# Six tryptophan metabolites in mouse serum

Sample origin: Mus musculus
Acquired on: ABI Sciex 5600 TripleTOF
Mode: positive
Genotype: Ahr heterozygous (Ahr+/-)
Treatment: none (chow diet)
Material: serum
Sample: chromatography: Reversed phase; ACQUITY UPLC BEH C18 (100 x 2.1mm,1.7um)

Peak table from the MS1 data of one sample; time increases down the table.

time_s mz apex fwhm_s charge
526 193.1201 1.8e2 34 -
526 279.0911 1.7e2 16 -
528 162.0755 5.9e2 10 -
528 150.1267 2.0e2 13 -
528 68.9949 1.7e2 18 -
531 537.3230 8.9e2 16 1
531 295.1511 6.2e2 13 -
531 532.3682 2.5e2 13 -
531 213.1086 1.7e2 13 -
531 191.1037 1.4e2 16 -
531 119.0864 6.4e1 21 -
534 209.1156 9.7e2 10 -
534 169.1218 1.8e2 8 -
536 201.1113 3.1e2 10 -
536 355.1714 2.8e2 21 -
536 255.1558 2.4e2 28 -
536 699.4078 1.7e2 10 -
536 392.2883 1.2e2 13 -
536 163.0740 9.6e1 18 -
536 114.9700 5.5e1 10 -
539 325.1618 2.1e2 26 -
539 55.0087 1.7e2 54 -
539 361.2013 1.6e2 10 -
541 417.1660 1.4e2 21 -
541 211.1319 9.5e1 18 -
547 419.2586 1.9e2 18 -
547 393.2949 1.5e2 26 -
547 97.9667 9.2e1 21 -
547 207.0990 7.8e1 18 -
549 581.3486 7.7e2 13 1
549 538.2790 7.6e2 31 -
549 516.2977 6.4e2 16 1
549 341.1945 5.6e2 21 -
549 313.1606 4.8e2 13 -
549 139.1118 4.7e2 13 -
549 551.2986 2.3e2 10 -
549 208.9429 1.6e2 57 -
549 167.1074 1.5e2 13 -
549 195.9111 1.3e2 28 -
549 221.1147 1.2e2 31 -
549 108.0802 1.1e2 93 -
552 560.2643 2.3e2 21 -
552 297.1307 2.2e2 16 -
552 217.1045 2.2e2 28 -
552 341.1575 2.0e2 16 -
552 186.2204 1.5e2 18 -
552 309.2044 1.4e2 21 -
552 233.1139 1.2e2 36 -
552 84.9597 1.2e2 34 -
552 291.1205 1.1e2 23 -
552 153.0900 1.0e2 16 -
554 130.9658 6.8e2 62 -
554 112.9551 6.6e2 114 -
554 277.1395 6.5e2 18 -
554 413.2639 3.1e2 16 -
554 303.1187 2.9e2 8 -
554 297.1667 2.6e2 26 -
554 335.1232 2.5e2 31 -
554 241.1438 2.3e2 10 -
554 89.9391 1.9e2 104 -
554 237.1092 1.9e2 18 -
554 126.9620 1.6e2 47 -
554 190.9324 1.6e2 96 -
554 275.1247 1.4e2 21 -
554 531.2933 1.1e2 23 -
554 236.1666 1.1e2 49 -
557 625.3729 5.3e2 16 1
557 463.2853 4.7e2 18 1
557 195.1004 2.4e2 21 -
557 607.3038 1.5e2 18 -
557 245.0777 8.1e1 36 -
560 777.8689 5.3e2 8 -
560 875.2238 4.1e2 10 -
560 777.9787 3.9e2 10 -
560 119.0848 3.9e2 13 -
560 462.2666 3.3e2 39 -
560 777.7567 2.9e2 10 3
560 389.2680 2.3e2 26 -
560 409.1722 2.0e2 18 -
560 874.4692 1.8e2 8 -
560 407.2778 1.7e2 21 -
562 975.6740 9.6e2 18 -
562 853.7147 7.7e2 16 -
562 976.2444 7.1e2 13 -
562 854.4640 6.3e2 13 -
562 758.9676 5.5e2 13 -
562 975.5295 5.2e2 10 -
562 683.4730 4.6e2 16 -
562 295.1512 4.2e2 13 -
562 759.6370 4.2e2 10 -
562 976.3874 3.9e2 18 -
562 683.2734 3.3e2 10 -
562 683.5722 3.3e2 13 -
562 874.8460 2.7e2 13 -
562 621.4316 2.1e2 10 -
565 480.2756 1.1e3 28 1
565 759.5269 7.9e2 13 -
565 498.2859 4.6e2 16 1
565 853.5864 2.3e2 13 -
565 539.2831 1.6e2 28 -
567 369.1872 3.8e2 13 -
567 237.1473 2.5e2 31 -
567 181.0848 1.3e2 18 -
570 999.1438 2.0e2 18 -
570 323.1823 1.4e2 44 -
570 159.9623 1.0e2 49 -
572 251.1249 5.8e2 13 -
572 507.3120 3.4e2 23 -
572 549.3046 2.7e2 21 -
572 211.1318 2.6e2 8 -
572 235.1314 2.5e2 16 -
572 113.9617 2.2e2 88 -
572 417.2483 2.2e2 16 -
572 128.9501 1.7e2 60 -
572 313.1450 1.7e2 34 -
572 989.8978 1.6e2 16 -
572 98.9602 9.9e1 60 -
572 485.3302 8.8e1 18 -
575 368.2087 1.8e2 16 -
575 78.9983 4.9e1 26 -
578 355.1066 1.1e3 10 -
578 317.0870 4.1e2 16 -
578 215.1267 3.9e2 16 -
580 263.1244 9.6e2 10 -
580 713.4222 3.3e2 16 -
580 223.1334 3.2e2 16 -
580 225.1481 2.6e2 18 -
580 315.1761 1.8e2 18 -
580 182.9611 1.5e2 13 -
580 974.4693 9.9e1 23 -
583 551.3371 4.8e2 23 1
583 239.1618 2.6e2 13 -
583 990.9456 9.0e1 21 -
585 496.2723 5.9e2 16 -
585 155.1048 4.6e2 16 -
588 261.1073 8.0e2 16 -
588 171.1375 6.6e2 8 -
588 369.1888 4.6e2 13 -
588 536.2638 4.2e2 18 -
588 139.1107 2.3e2 16 -
588 461.2684 2.2e2 21 -
588 413.2653 1.9e2 26 -
588 267.1550 1.2e2 16 -
591 335.1239 3.1e2 21 -
591 341.1900 2.0e2 21 -
591 277.1401 1.7e2 21 -
591 239.0898 1.6e2 23 -
591 163.0751 1.5e2 39 -
591 264.1269 1.0e2 16 -
591 249.1855 9.9e1 23 -
593 311.1463 5.6e2 16 -
593 595.3623 3.8e2 18 -
593 117.9340 2.2e2 21 -
593 186.9557 1.6e2 67 -
593 309.1675 1.3e2 21 -
596 359.2570 1.0e3 18 -
596 931.8646 5.8e2 8 -
596 931.7615 4.1e2 13 -
596 157.1213 2.1e2 21 -
596 171.1012 2.0e2 13 -
596 301.1415 1.4e2 21 -
596 116.0700 7.6e1 26 -
596 78.9989 7.2e1 23 -
598 389.2508 4.3e2 13 -
598 125.0951 4.1e2 13 -
598 847.4170 3.1e2 10 -
598 931.6626 2.9e2 16 -
598 329.1918 2.0e2 23 -
598 392.2840 1.4e2 31 -
598 69.9931 1.3e2 85 -
598 156.9660 9.4e1 13 -
601 373.2756 7.9e2 10 -
601 639.3877 3.7e2 18 1
601 209.1170 1.8e2 21 -
601 71.9287 1.3e2 101 -
601 128.9506 1.1e2 39 -
601 140.0681 1.1e2 34 -
601 82.9963 8.9e1 28 -
604 369.3504 3.1e2 47 -
604 236.9390 1.3e2 18 -
604 100.9551 7.2e1 18 -
604 115.9637 6.2e1 13 -
606 253.1803 1.2e2 16 -
609 341.2469 1.1e3 10 -
609 353.2032 1.4e2 23 -
609 513.3166 1.4e2 23 -
611 971.9167 1.0e3 10 3
611 974.4736 2.0e2 18 -
614 845.5133 9.0e2 16 -
614 775.4735 6.8e2 8 -
614 932.7664 3.6e2 16 -
614 934.5642 2.8e2 10 -
614 971.6906 1.2e2 10 -
617 934.1622 1.7e2 13 2
617 297.1297 1.7e2 10 -
619 273.1687 4.2e2 10 -
619 375.2190 1.8e2 13 -
619 978.5605 1.7e2 21 -
619 727.4401 1.4e2 16 -
622 343.1732 2.2e2 13 -
622 990.3460 2.1e2 16 -
622 255.1584 2.0e2 13 -
622 84.9945 1.0e2 91 -
624 361.1856 8.8e2 23 -
624 384.1701 6.1e2 28 -
627 391.2836 8.1e2 10 -
627 967.0369 3.3e2 21 -
627 425.1647 2.0e2 34 -
629 988.8113 1.0e3 18 -
629 975.5840 9.3e2 21 -
629 978.9052 8.1e2 16 -
629 876.0247 7.9e2 13 -
629 875.4244 7.6e2 10 -
629 978.7957 7.0e2 16 -
629 982.6815 6.7e2 13 1
629 977.8015 6.6e2 23 -
629 978.2418 6.2e2 13 -
629 977.5809 6.0e2 13 1
629 981.3536 5.9e2 21 -
629 967.6069 5.8e2 8 -
629 982.4649 5.6e2 18 -
629 878.0220 5.3e2 8 -
629 978.3595 4.8e2 16 -
629 978.6804 4.8e2 21 3
629 979.1294 4.4e2 13 -
629 977.6839 4.2e2 16 -
629 988.0279 3.8e2 28 -
629 986.4606 3.7e2 16 -
629 978.1315 3.7e2 34 -
629 983.7943 3.1e2 21 -
629 987.1285 2.8e2 23 -
629 983.0150 2.7e2 18 -
629 981.6727 2.5e2 21 -
629 960.4679 2.2e2 26 -
632 966.3584 5.6e2 16 -
632 956.8030 5.5e2 13 -
632 229.1434 5.1e2 18 -
632 982.2394 4.2e2 18 -
632 981.4713 4.2e2 23 3
632 973.9275 3.8e2 23 -
632 875.7187 3.7e2 21 -
632 980.0064 2.8e2 13 -
632 967.1528 2.4e2 16 -
635 918.4520 5.4e2 16 -
635 973.8907 2.7e2 21 -
635 983.5808 2.6e2 28 -
637 874.0259 1.1e3 13 -
637 973.5836 1.1e3 10 -
637 986.3628 9.2e2 10 3
637 971.5828 8.2e2 10 -
637 874.1266 7.6e2 18 -
637 973.6959 7.3e2 13 -
637 974.1315 7.1e2 18 3
637 978.4656 5.2e2 21 1
637 979.7959 4.7e2 18 1
637 980.6789 4.3e2 18 -
637 877.3206 4.1e2 16 -
637 878.4356 3.7e2 13 -
637 877.1171 3.6e2 13 -
637 980.8991 3.5e2 13 -
637 971.8048 3.5e2 18 -
637 996.0002 2.1e2 21 -
640 968.0291 9.9e2 10 -
642 989.5779 2.2e2 13 -
645 653.4085 3.0e2 18 -
648 122.0968 3.0e2 21 -
648 84.9946 2.5e2 16 -
648 122.9635 1.7e2 39 -
650 697.4310 3.8e2 21 -
655 986.7989 8.0e2 8 -
655 383.2041 6.1e2 21 -
655 989.6844 5.3e2 8 -
655 988.6819 3.6e2 8 -
655 313.1419 2.9e2 21 -
655 999.8069 2.8e2 21 -
655 988.4612 2.6e2 16 -
655 990.1225 1.8e2 13 -
655 994.4599 1.6e2 10 -
658 516.2979 6.3e2 16 -
658 167.1424 3.6e2 13 -
658 382.2250 1.9e2 26 -
658 56.0114 1.7e2 91 -
658 255.1591 1.4e2 26 -
663 371.2550 4.0e2 16 -
663 407.2780 3.3e2 16 -
666 480.2788 5.8e2 21 -
666 498.2871 5.6e2 21 1
666 462.2650 5.5e2 16 1
666 319.1577 5.4e2 23 -
666 357.1896 5.1e2 13 -
666 392.2274 4.6e2 13 -
666 420.2551 3.8e2 18 -
666 335.1248 3.0e2 26 -
666 295.1518 2.4e2 13 -
666 266.1732 2.3e2 26 -
666 968.4707 2.0e2 16 -
666 279.1584 1.9e2 39 -
666 741.4626 1.9e2 16 -
666 785.4826 1.8e2 16 -
666 970.5911 1.5e2 13 -
666 341.1926 1.5e2 26 -
666 211.1327 1.2e2 21 -
668 277.1406 8.0e2 10 -
668 229.1420 8.0e2 21 -
668 538.2770 6.6e2 21 -
668 426.2485 5.9e2 10 -
668 275.1260 4.2e2 21 -
668 281.1732 3.1e2 8 -
668 404.2365 3.0e2 13 -
668 96.9601 2.7e2 83 -
668 425.1672 2.4e2 10 -
668 607.3655 2.1e2 16 -
668 217.1049 2.0e2 23 -
668 233.1146 1.9e2 36 -
668 269.1722 1.7e2 23 -
668 190.9316 1.5e2 39 -
668 141.9577 1.4e2 31 -
668 861.5367 1.3e2 23 -
668 108.0808 1.3e2 23 -
668 119.0855 1.0e2 34 -
668 72.9359 8.3e1 21 -
671 209.1163 5.1e2 13 -
671 269.1361 1.4e2 23 -
673 968.6900 1.1e2 13 -
676 199.1319 9.1e2 10 -
676 986.4686 1.8e2 18 -
676 359.2003 1.6e2 34 -
676 84.9935 9.1e1 13 -
679 161.0960 9.3e1 16 -
679 55.9335 8.2e1 23 -
679 173.0779 7.8e1 21 -
679 236.9381 7.8e1 31 -
684 970.4635 2.3e2 23 -
686 504.2241 6.4e2 10 -
686 514.3007 1.5e2 16 -
689 623.3974 4.1e2 13 -
689 366.1389 3.8e2 21 -
689 266.1713 2.9e2 13 -
689 441.2075 2.6e2 21 -
689 351.2145 1.8e2 23 -
689 261.1425 1.5e2 18 -
692 321.1653 4.3e2 18 -
692 253.1425 3.9e2 8 -
692 448.2646 3.4e2 31 -
692 323.1827 3.1e2 16 -
692 492.2880 1.7e2 18 -
692 365.1940 1.6e2 23 -
692 244.1901 1.6e2 39 -
692 195.1000 9.8e1 31 -
694 667.4195 3.0e2 16 -
694 413.2638 2.9e2 39 -
697 457.3282 5.8e2 21 -
697 497.3206 4.4e2 8 1
699 268.1868 3.4e2 10 -
699 211.1672 2.3e2 16 -
699 193.1573 1.3e2 23 -
699 378.2389 1.2e2 13 -
699 273.2522 1.0e2 10 -
699 143.9570 9.1e1 10 -
699 53.8441 6.8e1 23 -
705 389.2662 9.6e2 16 -
705 229.1429 6.6e2 10 -
705 158.1531 4.0e2 16 -
705 406.2408 3.8e2 8 -
705 333.1647 2.5e2 18 -
705 185.1150 2.3e2 18 -
705 372.2086 1.5e2 10 -
705 55.0066 1.1e2 16 -
705 994.9079 1.1e2 21 -
707 799.4964 2.8e2 13 -
707 295.1895 2.1e2 13 -
707 411.2413 2.1e2 26 2
707 511.2985 1.9e2 23 -
710 237.1477 1.0e3 10 -
710 255.1582 9.3e2 10 -
710 383.2020 5.0e2 18 -
710 433.2558 4.6e2 10 -
710 309.2038 3.7e2 16 -
710 489.3183 3.2e2 10 -
710 621.2968 2.9e2 10 -
710 455.2708 2.6e2 16 2
710 968.5823 2.2e2 23 -
710 117.9339 2.1e2 10 -
710 252.1574 2.1e2 13 -
710 217.1052 2.1e2 13 -
710 999.5033 1.4e2 13 -
710 186.9558 1.4e2 26 -
710 128.9502 1.3e2 26 -
710 122.9640 1.3e2 23 -
710 325.1991 8.0e1 18 -
712 140.0672 2.8e2 13 -
712 383.1801 2.5e2 13 -
712 488.3040 2.2e2 21 -
712 190.9308 1.8e2 13 -
712 313.1431 1.7e2 34 -
712 89.9393 1.7e2 23 -
712 211.1326 1.7e2 31 -
712 253.1785 1.4e2 18 -
712 208.9424 1.3e2 13 -
712 97.9992 1.0e2 16 -
